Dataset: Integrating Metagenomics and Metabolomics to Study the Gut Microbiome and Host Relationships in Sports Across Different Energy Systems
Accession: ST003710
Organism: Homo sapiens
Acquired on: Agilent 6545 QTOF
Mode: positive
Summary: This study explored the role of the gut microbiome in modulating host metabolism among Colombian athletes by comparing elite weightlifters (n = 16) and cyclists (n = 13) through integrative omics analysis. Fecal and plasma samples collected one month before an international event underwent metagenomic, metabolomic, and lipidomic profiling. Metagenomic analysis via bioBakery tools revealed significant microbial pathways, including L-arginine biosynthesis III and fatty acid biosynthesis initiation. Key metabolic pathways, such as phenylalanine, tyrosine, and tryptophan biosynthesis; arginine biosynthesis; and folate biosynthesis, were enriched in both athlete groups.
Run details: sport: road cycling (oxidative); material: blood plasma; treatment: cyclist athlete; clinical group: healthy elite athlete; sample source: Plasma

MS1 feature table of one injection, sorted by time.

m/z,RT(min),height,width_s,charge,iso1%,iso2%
568.338,11.78,4.3e3,9,-,-,-
224.128,11.78,3.9e3,20,-,-,-
704.517,11.78,2.8e3,7,-,-,-
90.948,11.78,2.5e3,20,-,-,-
632.312,11.78,1.8e3,6,-,-,-
1043.704,11.79,7.8e3,4,-,-,-
621.274,11.79,6.6e3,5,1,38,-
528.309,11.79,6.3e3,5,1,50,-
504.346,11.79,4.7e3,4,-,-,-
564.323,11.79,4.4e3,6,1,32,27
611.246,11.79,3.6e3,5,1,48,52
660.490,11.79,2.2e3,9,1,67,-
1041.650,11.79,2.0e3,5,1,92,-
485.265,11.79,1.9e3,4,-,-,-
689.260,11.79,1.9e3,5,-,-,-
645.266,11.79,1.9e3,5,-,-,-
679.230,11.79,1.8e3,6,-,-,-
1070.600,11.79,1.8e3,10,-,-,-
592.321,11.79,1.8e3,4,-,-,-
624.281,11.79,1.8e3,5,-,-,-
286.310,11.79,1.7e3,7,-,-,-
576.275,11.79,1.5e3,6,-,-,-
642.301,11.79,1.5e3,5,-,-,-
590.332,11.79,1.4e3,4,-,-,-
787.657,11.79,1.2e3,15,-,-,-
240.269,11.81,4.9e3,5,-,-,-
644.264,11.81,2.7e3,5,-,-,-
660.307,11.81,2.0e3,5,-,-,-
605.279,11.81,1.8e3,5,-,-,-
534.351,11.81,1.7e3,5,-,-,-
614.250,11.81,1.2e3,5,-,-,-
616.464,11.83,2.8e3,6,1,38,-
89.940,11.83,1.3e3,15,-,-,-
117.935,11.83,1.3e3,17,-,-,-
572.437,11.84,2.8e3,10,1,37,-
302.020,11.84,2.4e3,19,-,-,-
316.285,11.84,2.2e3,6,-,-,-
221.118,11.84,1.6e3,6,-,-,-
528.411,11.86,3.3e3,9,-,-,-
482.361,11.86,3.0e3,4,1,35,-
592.338,11.86,3.0e3,6,1,36,-
786.654,11.86,1.9e3,6,-,-,-
135.044,11.88,8.6e3,7,-,-,-
161.096,11.88,3.3e3,6,-,-,-
484.385,11.88,3.1e3,6,1,30,-
440.359,11.88,2.0e3,7,-,-,-
333.147,11.88,2.0e3,5,-,-,-
379.306,11.88,1.7e3,7,-,-,-
568.428,11.88,1.5e3,10,-,-,-
93.956,11.88,1.4e3,10,-,-,-
423.332,11.88,1.3e3,10,-,-,-
194.118,11.89,3.8e3,91,-,-,-
335.279,11.89,1.7e3,5,-,-,-
133.086,11.89,1.4e3,15,-,-,-
372.348,11.91,7.2e3,5,1,26,-
581.310,11.91,4.8e3,6,1,44,-
87.937,11.91,1.3e3,48,-,-,-
118.967,11.93,1.4e3,23,-,-,-
133.101,11.93,1.4e3,13,-,-,-
428.374,11.94,6.0e3,4,1,30,-
447.347,11.94,2.3e3,13,1,37,-
74.938,11.94,1.9e3,6,-,-,-
600.433,11.94,1.8e3,21,-,-,-
80.940,11.94,1.6e3,29,-,-,-
440.312,11.94,1.5e3,7,-,-,-
562.346,11.94,1.3e3,11,-,-,-
219.175,11.96,3.0e3,4,-,-,-
149.060,11.96,1.6e3,16,-,-,-
465.356,11.96,1.4e3,8,-,-,-
339.290,11.97,8.3e3,6,1,28,-
502.291,11.97,4.7e3,4,-,-,-
462.298,11.97,2.4e3,4,-,-,-
532.339,11.97,1.9e3,5,-,-,-
547.160,11.97,1.5e3,6,-,-,-
308.296,11.97,1.5e3,5,-,-,-
207.175,11.99,2.0e3,4,-,-,-
113.964,11.99,1.2e3,17,-,-,-
135.117,11.99,1.2e3,16,-,-,-
660.307,12.01,3.6e3,4,-,-,-
689.261,12.01,2.6e3,10,1,46,-
679.232,12.01,2.1e3,11,-,-,-
660.238,12.01,1.5e3,11,-,-,-
688.484,12.01,1.4e3,20,-,-,-
572.372,12.02,5.2e3,4,-,-,-
644.263,12.02,3.6e3,11,1,60,31
437.326,12.02,2.2e3,5,-,-,-
605.277,12.02,2.0e3,9,-,-,-
592.322,12.02,1.7e3,9,1,52,-
614.251,12.02,1.7e3,10,-,-,-
612.248,12.02,1.6e3,10,-,-,-
959.649,12.02,1.3e3,5,-,-,-
485.264,12.04,5.7e3,7,1,33,-
1025.691,12.04,4.0e3,4,-,-,-
624.282,12.04,3.4e3,8,-,-,-
576.276,12.04,3.1e3,6,1,53,-
1027.672,12.04,2.6e3,6,1,84,-
1056.621,12.04,2.3e3,4,-,-,-
227.201,12.04,1.8e3,10,-,-,-
604.270,12.04,1.8e3,9,-,-,-
556.406,12.04,1.6e3,17,-,-,-
485.365,12.04,1.6e3,7,-,-,-
644.459,12.04,1.5e3,14,-,-,-
714.344,12.04,1.5e3,5,-,-,-
809.353,12.04,1.4e3,6,-,-,-
1081.660,12.06,8.0e3,4,1,59,-
548.812,12.06,7.8e3,5,2,88,-
1071.666,12.06,7.5e3,4,-,-,-
810.990,12.06,7.0e3,4,2,111,-
541.330,12.06,6.3e3,4,2,59,-
809.489,12.06,5.8e3,4,2,112,-
1087.668,12.06,5.2e3,6,1,72,38
867.359,12.06,5.2e3,6,1,53,-
125.000,12.06,5.1e3,6,-,-,-
1017.690,12.06,4.7e3,5,1,67,-
639.435,12.06,4.3e3,5,-,-,-
794.015,12.06,4.3e3,4,2,97,-
258.110,12.06,3.9e3,5,-,-,-
606.308,12.06,3.8e3,6,1,41,-
534.339,12.06,3.3e3,4,-,-,-
1034.688,12.06,3.2e3,4,-,-,-
533.340,12.06,3.1e3,5,2,93,-
805.007,12.06,3.0e3,4,2,73,-
802.003,12.06,2.8e3,4,2,98,-
617.279,12.06,2.7e3,7,1,50,40
590.330,12.06,2.5e3,7,-,-,-
1050.164,12.06,2.1e3,4,-,-,-
820.477,12.06,2.1e3,4,2,137,-
559.802,12.06,2.0e3,6,-,-,-
1094.615,12.06,1.8e3,4,-,-,-
593.279,12.06,1.6e3,8,-,-,-
166.062,12.06,1.5e3,6,-,-,-
314.030,12.06,1.4e3,8,-,-,-
280.654,12.06,1.3e3,4,-,-,-
564.325,12.07,8.2e3,8,1,36,32
578.277,12.07,5.6e3,6,1,59,56
1023.677,12.07,4.1e3,4,-,-,-
611.245,12.07,3.7e3,11,-,-,-
240.100,12.07,3.0e3,7,-,-,-
889.339,12.07,1.8e3,10,1,48,-
774.511,12.07,1.7e3,4,2,105,-
789.990,12.07,1.4e3,4,-,-,-
632.312,12.09,2.1e3,10,-,-,-
627.261,12.09,1.9e3,10,-,-,-
642.301,12.09,1.7e3,9,-,-,-
831.334,12.09,1.6e3,8,-,-,-
277.180,12.11,3.2e3,4,-,-,-
417.337,12.11,2.0e3,3,-,-,-
669.202,12.11,2.0e3,3,-,-,-
732.513,12.11,1.3e3,17,-,-,-
140.068,12.11,1.2e3,12,-,-,-
822.536,12.11,1.2e3,23,-,-,-
719.573,12.11,1.2e3,5,-,-,-
414.359,12.12,3.8e3,3,1,20,-
428.373,12.12,2.1e3,8,-,-,-
59.931,12.14,1.2e3,12,-,-,-
325.145,12.17,2.0e3,3,-,-,-
163.075,12.19,4.9e3,7,-,-,-
445.296,12.19,4.5e3,5,-,-,-
421.233,12.19,3.5e3,5,-,-,-
365.137,12.19,2.9e3,6,-,-,-
398.362,12.19,1.7e3,4,-,-,-
298.367,12.19,1.2e3,6,-,-,-
548.372,12.21,6.7e3,6,1,41,-
105.034,12.21,6.5e3,6,-,-,-
299.162,12.21,5.5e3,6,-,-,-
199.073,12.21,1.3e3,4,-,-,-
621.274,12.22,3.1e3,5,-,-,-
594.354,12.24,3.0e3,5,-,-,-
677.260,12.24,1.2e3,6,-,-,-
403.362,12.24,1.2e3,22,-,-,-
548.312,12.26,3.1e3,5,-,-,-
416.373,12.26,2.4e3,8,-,-,-
648.307,12.26,1.5e3,5,-,-,-
787.659,12.26,1.5e3,16,-,-,-
609.275,12.26,1.5e3,5,-,-,-
599.244,12.26,1.3e3,6,-,-,-
492.346,12.26,1.2e3,11,-,-,-
632.263,12.27,1.4e3,8,-,-,-
534.294,12.27,1.3e3,7,-,-,-
277.217,12.29,1.2e3,54,-,-,-
358.368,12.30,4.2e3,5,-,-,-
452.374,12.30,4.1e3,4,-,-,-
283.264,12.30,1.6e3,6,-,-,-
219.175,12.30,1.6e3,5,-,-,-
78.997,12.32,3.1e3,19,-,-,-
458.349,12.32,2.4e3,5,-,-,-
385.380,12.32,2.2e3,6,-,-,-
415.361,12.32,1.3e3,5,-,-,-
309.328,12.34,6.7e3,5,1,30,-
468.309,12.34,3.0e3,5,-,-,-
395.277,12.34,1.5e3,12,-,-,-
302.020,12.35,3.5e3,67,-,-,-
95.086,12.35,1.6e3,22,-,-,-
249.186,12.35,1.3e3,5,-,-,-
281.173,12.37,6.0e3,5,-,-,-
101.060,12.37,5.5e3,6,-,-,-
111.044,12.37,5.3e3,5,-,-,-
369.385,12.37,4.7e3,7,1,17,-
544.387,12.37,2.3e3,7,2,63,-
449.363,12.37,1.7e3,4,-,-,-
185.117,12.37,1.6e3,11,-,-,-
271.263,12.37,1.5e3,10,-,-,-
505.350,12.37,1.3e3,10,-,-,-
464.314,12.39,3.9e3,6,1,30,-
440.410,12.39,3.8e3,5,1,38,-
83.049,12.39,3.1e3,6,-,-,-
324.363,12.39,2.7e3,6,-,-,-
129.055,12.39,2.3e3,6,-,-,-
522.877,12.39,2.0e3,7,-,-,-
222.113,12.39,1.8e3,30,-,-,-
186.222,12.39,1.3e3,8,-,-,-
761.640,12.40,1.6e3,14,-,-,-
530.359,12.42,6.0e3,4,1,36,-
360.363,12.42,3.1e3,6,-,-,-
648.307,12.42,1.4e3,4,-,-,-
677.258,12.42,1.3e3,4,-,-,-
514.364,12.42,1.2e3,7,-,-,-
500.362,12.44,6.3e3,5,2,49,-
632.264,12.44,3.4e3,4,1,30,-
492.348,12.44,3.1e3,4,-,-,-
281.051,12.44,3.0e3,4,-,-,-
491.850,12.44,2.6e3,5,-,-,-
612.281,12.44,1.7e3,4,-,-,-
657.204,12.44,1.3e3,4,-,-,-
165.055,12.44,1.2e3,7,-,-,-
667.231,12.44,1.2e3,5,-,-,-
570.354,12.45,4.4e3,4,1,30,-
549.417,12.45,2.2e3,5,-,-,-
478.348,12.47,4.9e3,7,2,51,-
259.112,12.47,3.5e3,5,-,-,-
469.836,12.47,2.5e3,6,2,60,-
271.319,12.47,1.8e3,12,-,-,-
456.337,12.49,3.7e3,5,2,75,-
447.822,12.50,3.2e3,6,2,91,-
894.636,12.50,1.7e3,8,1,73,-
425.810,12.52,2.9e3,6,2,58,-
434.323,12.52,2.6e3,5,-,-,-
548.336,12.52,2.5e3,5,-,-,-
850.610,12.54,3.8e3,6,1,52,-
273.185,12.54,2.9e3,6,-,-,-
341.267,12.54,2.7e3,7,-,-,-
459.180,12.54,2.5e3,7,1,34,-
421.225,12.54,2.3e3,10,-,-,-
452.313,12.54,1.9e3,5,-,-,-
417.298,12.54,1.3e3,14,-,-,-
355.070,12.55,8.6e3,4,1,34,-
371.102,12.55,8.0e3,6,1,40,-
297.082,12.55,6.6e3,4,1,30,19
149.045,12.55,5.7e3,5,-,-,-
207.033,12.55,5.1e3,7,-,-,-
282.052,12.55,4.7e3,5,-,-,-
411.094,12.55,4.6e3,4,-,-,-
324.363,12.55,3.7e3,8,1,34,-
319.285,12.55,3.4e3,6,-,-,-
443.206,12.55,3.1e3,7,-,-,-
209.012,12.55,2.7e3,4,-,-,-
403.796,12.55,2.2e3,4,-,-,-
341.287,12.55,1.4e3,20,-,-,-
283.049,12.57,2.5e3,5,-,-,-
464.314,12.57,2.0e3,5,-,-,-
327.198,12.57,1.5e3,11,-,-,-
239.201,12.57,1.3e3,9,-,-,-
117.935,12.59,1.6e3,36,-,-,-
279.093,12.60,1.8e3,33,-,-,-
133.101,12.60,1.5e3,24,-,-,-
301.142,12.62,8.6e3,5,1,20,-
590.384,12.62,7.6e3,4,1,33,-
139.003,12.62,7.0e3,5,-,-,-
399.179,12.62,3.0e3,7,-,-,-
68.998,12.62,2.3e3,6,-,-,-
819.609,12.62,1.8e3,11,-,-,-
729.592,12.63,8.4e3,4,1,47,-
598.387,12.63,7.7e3,4,-,-,-
807.579,12.63,7.1e3,9,-,-,-
787.661,12.63,7.0e3,8,-,-,-
360.363,12.63,6.5e3,6,-,-,-
792.592,12.63,6.3e3,6,1,73,-
191.143,12.63,6.2e3,6,-,-,-
836.616,12.63,5.5e3,5,-,-,-
306.092,12.63,5.4e3,4,-,-,-
757.620,12.63,5.1e3,5,-,-,-
813.681,12.63,5.0e3,5,1,59,-
780.590,12.63,4.5e3,6,-,-,-
731.605,12.63,4.2e3,5,-,-,-
687.545,12.63,4.1e3,5,1,47,-
497.344,12.63,3.7e3,6,-,-,-
706.540,12.63,3.6e3,5,1,51,-
773.590,12.63,3.5e3,5,1,66,-
291.068,12.63,3.2e3,5,-,-,-
719.573,12.63,3.1e3,6,1,43,-
520.338,12.63,3.0e3,6,1,31,-
119.086,12.63,3.0e3,10,-,-,-
762.644,12.63,2.5e3,10,-,-,-
157.013,12.63,2.4e3,6,-,-,-
717.591,12.63,2.2e3,5,-,-,-
820.620,12.63,1.9e3,8,1,58,-
838.630,12.63,1.9e3,7,-,-,-
798.599,12.63,1.9e3,7,-,-,-
799.668,12.63,1.8e3,4,-,-,-
791.577,12.63,1.8e3,8,-,-,-
725.557,12.63,1.6e3,10,-,-,-
752.559,12.63,1.5e3,41,-,-,-
822.635,12.63,1.4e3,10,-,-,-
701.561,12.63,1.4e3,9,-,-,-
496.420,12.63,1.4e3,4,-,-,-
820.584,12.63,1.3e3,10,-,-,-
506.361,12.65,8.4e3,5,1,35,-
756.594,12.65,2.9e3,8,-,-,-
161.096,12.65,2.7e3,6,-,-,-
209.154,12.65,2.5e3,5,-,-,-
769.558,12.65,2.1e3,8,-,-,-
568.388,12.65,1.7e3,9,-,-,-
797.588,12.65,1.6e3,7,-,-,-
125.000,12.65,1.3e3,6,-,-,-
395.277,12.67,4.4e3,4,-,-,-
355.285,12.67,4.3e3,4,-,-,-
165.091,12.67,2.3e3,5,-,-,-
702.500,12.67,1.7e3,4,-,-,-
315.197,12.67,1.5e3,6,-,-,-
228.269,12.67,1.3e3,45,-,-,-
149.046,12.68,4.3e3,6,-,-,-
301.216,12.68,2.9e3,6,-,-,-
416.372,12.68,1.7e3,9,1,42,-
585.376,12.68,1.3e3,48,-,-,-
372.348,12.68,1.3e3,6,-,-,-
540.427,12.70,4.5e3,4,1,38,-
546.375,12.70,2.1e3,9,2,63,-
658.475,12.70,1.6e3,5,-,-,-
177.112,12.70,1.5e3,33,-,-,-
718.571,12.72,1.3e3,13,-,-,-
524.367,12.73,6.8e3,7,-,-,-
569.427,12.73,2.5e3,9,-,-,-
406.330,12.73,1.8e3,43,-,-,-
524.863,12.73,1.7e3,8,-,-,-
537.376,12.75,2.1e3,10,1,45,-
614.450,12.75,2.0e3,5,-,-,-
493.835,12.75,1.5e3,8,-,-,-
363.312,12.77,6.1e3,6,-,-,-
385.293,12.77,5.9e3,9,1,25,-
487.231,12.77,4.1e3,7,-,-,-
502.349,12.77,3.9e3,8,2,100,-
503.206,12.77,3.9e3,7,1,23,-
525.399,12.77,3.7e3,5,-,-,-
380.339,12.77,2.8e3,6,-,-,-
570.426,12.77,2.2e3,7,-,-,-
346.009,12.77,1.6e3,29,-,-,-
228.232,12.77,1.5e3,6,-,-,-
818.598,12.77,1.2e3,9,-,-,-
481.374,12.78,5.2e3,5,-,-,-
465.249,12.78,2.7e3,8,-,-,-
57.070,12.78,1.8e3,17,-,-,-
942.638,12.78,1.6e3,14,-,-,-
401.266,12.78,1.4e3,6,-,-,-
460.295,12.78,1.2e3,6,-,-,-
480.335,12.80,4.0e3,10,2,65,-
361.178,12.80,2.0e3,5,-,-,-
419.316,12.80,1.3e3,12,-,-,-
103.955,12.80,1.3e3,10,-,-,-
536.372,12.82,7.4e3,10,-,-,-
437.347,12.82,6.1e3,6,1,33,-
311.296,12.82,5.5e3,6,1,25,-
395.278,12.82,3.8e3,6,-,-,-
227.201,12.82,2.9e3,10,-,-,-
471.823,12.82,2.8e3,10,2,63,-
135.080,12.82,1.5e3,11,-,-,-
327.252,12.82,1.3e3,6,-,-,-
101.949,12.82,1.3e3,10,-,-,-
862.508,12.82,1.3e3,28,-,-,-
283.176,12.82,1.2e3,8,-,-,-
393.322,12.83,8.0e3,7,1,30,-
458.322,12.83,4.2e3,5,2,56,-
898.609,12.83,4.0e3,8,1,62,-
449.810,12.83,3.4e3,7,2,50,-
89.060,12.83,2.8e3,9,-,-,-
305.269,12.83,2.8e3,7,-,-,-
482.373,12.83,2.2e3,7,-,-,-
355.285,12.83,1.9e3,4,-,-,-
415.304,12.83,1.7e3,4,-,-,-
772.471,12.83,1.5e3,7,-,-,-
298.366,12.83,1.4e3,13,-,-,-
239.150,12.83,1.4e3,11,-,-,-
504.307,12.83,1.3e3,4,-,-,-
496.376,12.85,5.4e3,6,1,30,-
195.122,12.85,2.1e3,16,-,-,-
482.364,12.85,1.7e3,11,-,-,-
263.237,12.85,1.4e3,56,-,-,-
728.441,12.87,1.7e3,6,-,-,-
881.488,12.87,1.5e3,25,-,-,-
447.345,12.87,1.5e3,21,-,-,-
122.054,12.87,1.4e3,14,-,-,-
427.796,12.87,1.3e3,14,-,-,-
366.321,12.87,1.3e3,6,-,-,-
494.362,12.88,6.4e3,6,1,29,-
427.390,12.88,2.2e3,4,-,-,-
151.097,12.88,1.3e3,25,-,-,-
118.098,12.88,1.3e3,22,-,-,-
102.955,12.90,1.5e3,23,-,-,-
626.296,12.92,5.7e3,6,1,33,-
606.287,12.92,2.8e3,6,-,-,-
662.253,12.92,2.5e3,6,1,58,-
